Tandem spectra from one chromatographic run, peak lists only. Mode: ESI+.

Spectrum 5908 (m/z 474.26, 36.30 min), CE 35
165.00 (10)  222.06 (100)
223.06 (33)  236.04 (7)
237.18 (3)  456.39 (5)
457.31 (19)  458.37 (17)

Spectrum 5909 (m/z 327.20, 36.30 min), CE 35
132.90 (100)  177.03 (40)
221.04 (20)  239.05 (17)
265.04 (4)  283.13 (17)
309.11 (10)

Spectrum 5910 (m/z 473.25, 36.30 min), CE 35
164.83 (9)  222.06 (100)
223.08 (17)  234.04 (4)
236.14 (3)  239.15 (4)
293.09 (14)  294.28 (6)
310.19 (20)  311.27 (7)
397.26 (3)  454.27 (11)
455.23 (30)  456.22 (23)
457.36 (11)

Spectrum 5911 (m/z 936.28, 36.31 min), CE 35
302.04 (5)  303.03 (29)
304.03 (9)  465.07 (6)
466.02 (10)  583.95 (4)
611.08 (20)  612.18 (28)
627.26 (5)  628.47 (9)
669.38 (5)  690.44 (4)
699.75 (5)  713.74 (3)
726.30 (4)  767.36 (3)
773.17 (60)  774.17 (100)
789.10 (8)  831.55 (26)
839.21 (3)  880.82 (4)
884.13 (4)  888.99 (3)
909.38 (7)  911.71 (19)
912.83 (32)  913.72 (9)
918.14 (12)  919.04 (4)

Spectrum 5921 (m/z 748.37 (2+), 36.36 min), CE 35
428.19 (3)  500.14 (5)
557.28 (5)  654.17 (5)
668.35 (5)  686.26 (4)
703.72 (100)  721.24 (3)
739.38 (3)  757.35 (3)
810.32 (7)  939.36 (7)
996.47 (9)  1068.26 (4)
1125.29 (3)  1307.50 (11)

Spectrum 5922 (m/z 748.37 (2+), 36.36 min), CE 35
500.20 (5)  557.27 (4)
654.24 (7)  668.37 (6)
686.18 (5)  703.73 (100)
704.45 (6)  721.35 (4)
739.23 (8)  810.34 (5)
939.34 (6)  996.39 (8)
1068.36 (5)  1307.39 (11)

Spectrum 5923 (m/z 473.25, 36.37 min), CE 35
165.05 (9)  221.13 (3)
222.07 (100)  223.08 (11)
234.06 (3)  236.13 (5)
239.15 (5)  293.18 (12)
294.24 (4)  310.17 (18)
311.22 (7)  401.10 (3)
454.25 (12)  455.23 (37)
456.23 (29)  457.36 (17)

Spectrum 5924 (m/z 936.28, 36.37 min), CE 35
303.03 (83)  304.04 (23)
447.22 (4)  465.16 (20)
466.19 (13)  609.13 (3)
611.21 (8)  612.15 (16)
628.00 (6)  757.02 (4)
773.07 (85)  774.23 (100)
778.54 (4)  789.12 (5)
790.05 (6)  830.88 (5)
831.52 (58)  845.64 (4)
855.24 (11)  896.01 (4)
912.16 (33)  912.93 (19)
913.59 (8)  917.99 (9)

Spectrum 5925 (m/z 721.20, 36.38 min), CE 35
309.19 (38)  324.93 (15)
327.01 (21)  339.12 (67)
341.04 (12)  342.11 (18)
367.19 (37)  381.30 (19)
412.60 (16)  413.27 (35)
493.95 (34)  515.19 (14)
529.12 (70)  540.81 (13)
550.74 (11)  559.12 (100)
561.72 (14)  625.06 (12)
630.00 (22)  630.75 (27)
632.14 (10)  633.26 (20)
638.15 (18)  638.97 (34)
640.08 (27)  641.20 (11)
645.88 (12)  654.48 (13)
669.68 (14)  675.75 (16)
697.71 (24)  702.17 (43)
703.11 (93)  704.11 (39)
709.46 (18)  712.35 (11)

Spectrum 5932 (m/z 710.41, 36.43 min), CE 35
247.10 (12)  268.11 (5)
296.11 (18)  339.28 (5)
365.19 (12)  367.24 (14)
395.21 (17)  436.34 (10)
443.23 (99)  464.23 (50)
514.28 (19)  535.40 (16)
563.28 (100)  611.28 (25)
692.34 (9)

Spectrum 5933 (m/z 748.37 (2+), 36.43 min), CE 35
500.17 (4)  557.39 (4)
592.10 (3)  654.26 (7)
668.25 (7)  686.24 (6)
703.75 (100)  721.34 (6)
730.11 (4)  739.11 (6)
757.09 (4)  810.31 (3)
939.34 (8)  996.30 (11)
1068.14 (5)  1307.44 (11)

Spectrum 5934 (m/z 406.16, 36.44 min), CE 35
259.07 (100)  388.11 (5)

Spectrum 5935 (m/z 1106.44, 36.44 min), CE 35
800.37 (8)  801.48 (4)
1013.78 (5)  1037.06 (4)
1039.77 (4)  1042.87 (5)
1043.68 (13)  1054.51 (4)
1056.46 (6)  1057.33 (6)
1058.71 (9)  1059.53 (5)
1060.77 (12)  1062.56 (9)
1065.64 (7)  1068.92 (6)
1072.44 (4)  1073.40 (4)
1074.68 (12)  1076.01 (36)
1076.78 (13)  1078.30 (5)
1079.27 (19)  1079.88 (76)
1081.60 (56)  1082.31 (11)
1083.15 (6)  1084.13 (6)
1084.85 (59)  1085.55 (100)
1086.52 (12)  1087.19 (16)
1088.84 (7)  1090.21 (20)
1093.01 (6)  1094.02 (8)

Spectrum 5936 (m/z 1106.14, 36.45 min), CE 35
800.45 (6)  1039.61 (4)
1055.29 (5)  1056.92 (4)
1065.78 (7)  1072.89 (5)
1074.04 (3)  1076.11 (19)
1077.96 (7)  1079.48 (32)
1081.66 (19)  1085.18 (100)
1087.01 (5)  1088.64 (4)
1090.02 (9)

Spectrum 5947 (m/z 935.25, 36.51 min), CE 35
303.06 (73)  465.08 (23)
773.09 (100)

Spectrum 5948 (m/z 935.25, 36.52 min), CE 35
303.05 (73)  304.14 (13)
465.04 (25)  466.14 (5)
773.11 (100)  774.11 (39)

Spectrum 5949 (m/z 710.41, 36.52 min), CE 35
247.06 (12)  268.08 (4)
296.13 (17)  365.25 (14)
367.20 (10)  395.21 (14)
436.29 (9)  443.31 (93)
464.32 (50)  514.27 (21)
535.38 (16)  563.27 (100)
611.38 (24)  692.30 (12)

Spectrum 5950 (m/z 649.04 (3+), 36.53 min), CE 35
587.82 (100)  588.73 (3)
603.98 (8)  739.39 (5)
797.16 (4)  881.17 (40)

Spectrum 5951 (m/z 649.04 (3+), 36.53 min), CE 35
587.71 (100)  603.79 (6)
739.41 (6)  796.93 (3)
880.98 (38)

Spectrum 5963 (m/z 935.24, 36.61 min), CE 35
303.05 (60)  465.05 (21)
773.05 (100)

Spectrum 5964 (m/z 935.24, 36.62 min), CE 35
303.08 (69)  304.09 (8)
465.07 (25)  466.15 (3)
773.08 (100)  774.07 (23)

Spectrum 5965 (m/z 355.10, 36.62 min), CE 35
144.96 (4)  162.91 (100)
192.92 (4)

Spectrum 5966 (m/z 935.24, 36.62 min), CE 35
303.04 (58)  304.08 (31)
305.11 (5)  465.08 (16)
466.09 (15)  773.28 (29)
774.15 (100)  775.11 (26)

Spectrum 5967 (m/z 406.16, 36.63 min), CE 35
259.07 (100)  388.22 (6)

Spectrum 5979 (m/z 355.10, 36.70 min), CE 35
144.98 (4)  162.92 (100)

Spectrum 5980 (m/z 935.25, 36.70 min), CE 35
303.06 (65)  465.06 (24)
773.04 (100)

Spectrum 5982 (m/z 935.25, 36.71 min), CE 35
303.02 (72)  304.08 (9)
465.09 (25)  466.09 (4)
773.07 (100)  774.07 (30)

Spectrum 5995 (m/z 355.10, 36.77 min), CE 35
144.88 (3)  162.93 (100)

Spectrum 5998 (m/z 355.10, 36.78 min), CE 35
144.70 (4)  145.94 (3)
162.92 (83)  163.93 (100)

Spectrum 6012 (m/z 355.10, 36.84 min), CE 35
162.93 (81)  163.94 (100)

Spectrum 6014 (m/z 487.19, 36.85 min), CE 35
178.92 (5)  220.09 (9)
221.10 (6)  222.17 (6)
234.20 (8)  235.31 (10)
236.05 (35)  237.04 (11)
254.14 (4)  279.07 (3)
290.23 (5)  295.10 (4)
306.15 (4)  307.17 (15)
308.11 (8)  324.18 (33)
325.29 (14)  387.26 (4)
388.05 (4)  391.86 (4)
441.20 (4)  451.15 (3)
459.21 (3)  464.67 (3)
469.19 (100)  470.33 (19)
471.40 (7)  472.34 (4)
477.64 (4)

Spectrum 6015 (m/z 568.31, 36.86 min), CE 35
251.18 (20)  254.13 (8)
269.23 (79)  272.01 (23)
299.97 (100)  382.22 (3)
385.09 (4)  413.08 (48)
421.15 (4)  439.27 (13)
522.28 (4)  532.31 (11)
550.30 (83)

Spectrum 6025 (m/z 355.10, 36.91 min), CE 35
144.95 (4)  162.91 (84)
163.90 (100)

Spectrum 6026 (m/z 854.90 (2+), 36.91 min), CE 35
445.14 (18)  450.31 (11)
526.36 (7)  544.15 (17)
597.22 (48)  662.23 (15)
668.16 (39)  692.31 (16)
693.36 (9)  699.14 (10)
708.72 (6)  732.84 (17)
769.87 (7)  781.45 (6)
783.36 (78)  788.28 (10)
797.34 (100)  822.23 (61)
823.40 (18)  836.24 (18)
836.99 (7)  837.85 (11)
897.28 (7)  905.91 (7)
912.32 (64)  926.28 (85)
971.37 (8)  978.92 (14)
997.11 (12)  1041.47 (38)
1112.28 (65)  1165.54 (25)
1264.40 (97)  1351.58 (15)
1464.47 (23)  1593.46 (42)

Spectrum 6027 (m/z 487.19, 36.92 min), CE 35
163.99 (5)  178.97 (4)
220.06 (13)  221.55 (3)
222.30 (8)  234.02 (12)
236.11 (33)  237.07 (6)
289.99 (4)  307.10 (12)
308.12 (6)  323.20 (5)
324.20 (19)  325.15 (10)
359.28 (5)  405.92 (3)
411.30 (4)  415.28 (4)
432.14 (3)  452.55 (3)
459.24 (3)  469.22 (100)
470.33 (7)  471.25 (7)
472.83 (5)  478.01 (17)
478.91 (3)

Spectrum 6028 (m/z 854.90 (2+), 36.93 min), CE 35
330.17 (4)  445.20 (14)
526.12 (5)  544.13 (3)
597.37 (33)  668.29 (19)
732.73 (5)  783.28 (39)
797.30 (100)  822.27 (5)
823.42 (3)  912.40 (37)
926.34 (53)  997.38 (13)
1041.49 (15)  1094.22 (6)
1112.42 (32)  1165.40 (13)
1183.37 (9)  1264.44 (50)
1335.61 (8)  1351.54 (8)
1464.50 (15)  1593.51 (30)

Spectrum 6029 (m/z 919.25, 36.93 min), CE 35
302.13 (4)  303.05 (50)
465.06 (12)  757.04 (100)
838.04 (6)

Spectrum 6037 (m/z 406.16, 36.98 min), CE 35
259.07 (100)  276.98 (8)
388.14 (15)

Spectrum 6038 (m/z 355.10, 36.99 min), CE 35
145.03 (7)  146.99 (4)
162.92 (100)  163.90 (54)
164.99 (79)  194.92 (4)
339.05 (3)

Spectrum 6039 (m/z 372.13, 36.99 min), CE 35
129.15 (14)  186.27 (8)
187.99 (14)  204.96 (36)
209.83 (29)  243.83 (33)
245.38 (20)  247.23 (29)
275.29 (94)  282.41 (39)
302.04 (30)  310.01 (26)
312.12 (14)  325.87 (13)
327.08 (10)  328.40 (17)
336.39 (17)  345.24 (56)
348.15 (15)  350.14 (14)
354.29 (64)  355.88 (18)
357.46 (14)  362.88 (100)

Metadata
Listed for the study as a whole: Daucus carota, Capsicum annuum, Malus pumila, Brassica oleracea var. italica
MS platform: LTQ-FT (Thermo Fisher Scientific)
Sample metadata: tissue: fruit; organism: Solanum melongena; isolate: KDRI2022_SE62_KP006
Project: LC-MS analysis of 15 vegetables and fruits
